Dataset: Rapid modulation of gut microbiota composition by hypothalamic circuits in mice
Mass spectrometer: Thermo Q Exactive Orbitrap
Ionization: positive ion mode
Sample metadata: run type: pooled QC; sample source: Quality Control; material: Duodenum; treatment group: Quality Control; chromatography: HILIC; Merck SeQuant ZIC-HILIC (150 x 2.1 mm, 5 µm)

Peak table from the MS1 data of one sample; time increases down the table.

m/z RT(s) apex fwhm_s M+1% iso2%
426.3205 1134 2.3e4 141 - -
526.3607 1134 2.2e4 16 - -
216.1593 1134 2.2e4 321 - -
304.8938 1134 2.1e4 148 - -
122.0844 1137 6.2e5 51 - -
115.0695 1137 5.9e5 87 - -
76.0393 1137 5.7e5 16 - -
141.1134 1137 5.4e5 26 - -
234.1445 1137 1.9e5 13 - -
137.1034 1137 1.8e5 42 - -
175.9541 1137 8.0e4 193 - -
256.1263 1137 6.6e4 10 - -
250.9027 1137 4.4e4 138 - -
110.0569 1137 4.2e4 26 - -
148.0733 1137 2.4e4 42 - -
324.2891 1137 2.4e4 103 - -
156.1019 1137 2.3e4 344 - -
174.9379 1137 2.2e4 77 - -
180.1381 1137 2.2e4 93 - -
143.1178 1137 2.1e4 106 - -
186.0872 1137 2.0e4 61 - -
81.0480 1140 5.6e4 68 - -
137.0458 1147 6.5e5 13 - -
74.0943 1147 2.4e4 64 - -
82.0481 1150 5.2e5 16 - -
102.0913 1150 3.1e5 103 - -
194.1175 1150 2.1e5 977 - -
110.0600 1150 1.0e5 180 - -
134.0634 1150 5.1e4 228 - -
282.2788 1150 3.6e4 395 - -
243.9414 1150 3.3e4 174 - -
124.0392 1150 2.8e4 51 - -
218.9808 1150 2.6e4 80 - -
134.9664 1150 2.3e4 100 - -
138.1053 1150 2.2e4 29 - -
240.0961 1150 2.1e4 93 - -
126.1025 1153 5.2e5 16 - -
109.0761 1153 3.5e4 35 - -
502.4976 1153 2.6e4 90 - -
123.0916 1153 2.3e4 447 - -
